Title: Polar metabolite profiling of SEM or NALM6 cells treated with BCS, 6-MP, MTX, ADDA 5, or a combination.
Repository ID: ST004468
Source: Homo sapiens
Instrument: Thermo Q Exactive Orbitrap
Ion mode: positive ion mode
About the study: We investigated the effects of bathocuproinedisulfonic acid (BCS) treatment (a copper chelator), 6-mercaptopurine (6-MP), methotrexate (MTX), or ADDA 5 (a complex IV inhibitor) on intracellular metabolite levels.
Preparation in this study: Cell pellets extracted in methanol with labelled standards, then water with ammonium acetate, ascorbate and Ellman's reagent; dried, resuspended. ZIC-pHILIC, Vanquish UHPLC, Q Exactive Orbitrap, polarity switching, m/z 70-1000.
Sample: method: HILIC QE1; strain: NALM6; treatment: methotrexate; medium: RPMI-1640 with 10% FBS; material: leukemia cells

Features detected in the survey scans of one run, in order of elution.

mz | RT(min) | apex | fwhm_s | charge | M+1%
200.128 | 13.04 | 3.5e4 | 28 | - | -
204.086 | 13.04 | 3.5e4 | 29 | - | -
145.097 | 13.04 | 3.1e4 | 10 | - | -
126.093 | 13.07 | 1.8e5 | 18 | - | -
119.085 | 13.07 | 1.7e5 | 23 | - | -
302.247 | 13.07 | 5.8e4 | 7 | - | -
100.076 | 13.07 | 5.5e4 | 152 | - | -
88.021 | 13.07 | 5.2e4 | 151 | - | -
197.122 | 13.07 | 3.5e4 | 28 | - | -
225.195 | 13.07 | 3.1e4 | 13 | - | -
164.082 | 13.09 | 4.3e4 | 261 | - | -
185.184 | 13.09 | 3.6e4 | 15 | - | -
537.190 | 13.09 | 3.5e4 | 28 | - | -
91.723 | 13.09 | 3.2e4 | 54 | - | -
179.027 | 13.12 | 5.2e4 | 101 | - | -
172.071 | 13.12 | 4.3e4 | 29 | - | -
208.060 | 13.12 | 4.2e4 | 51 | - | -
127.086 | 13.12 | 3.7e4 | 21 | - | -
227.175 | 13.12 | 3.7e4 | 36 | - | -
484.253 | 13.12 | 3.5e4 | 20 | - | -
112.058 | 13.12 | 3.1e4 | 13 | - | -
72.068 | 13.15 | 3.9e5 | 38 | - | -
101.066 | 13.15 | 6.0e4 | 69 | - | -
97.076 | 13.15 | 3.8e4 | 21 | - | -
182.044 | 13.15 | 3.6e4 | 18 | - | -
124.021 | 13.18 | 4.3e4 | 21 | - | -
347.071 | 13.20 | 8.0e4 | 20 | - | -
428.021 | 13.20 | 4.6e4 | 28 | - | -
329.061 | 13.20 | 4.3e4 | 36 | - | -
168.076 | 13.20 | 4.0e4 | 20 | - | -
125.084 | 13.23 | 9.5e5 | 8 | - | -
144.076 | 13.23 | 4.4e4 | 10 | - | -
209.055 | 13.23 | 4.0e4 | 25 | - | -
167.033 | 13.23 | 3.7e4 | 13 | - | -
146.056 | 13.23 | 3.7e4 | 46 | - | -
190.107 | 13.23 | 3.4e4 | 21 | - | -
288.195 | 13.23 | 3.3e4 | 10 | - | -
244.088 | 13.23 | 3.2e4 | 10 | - | -
260.185 | 13.23 | 3.0e4 | 10 | - | -
147.040 | 13.31 | 3.9e5 | 11 | - | -
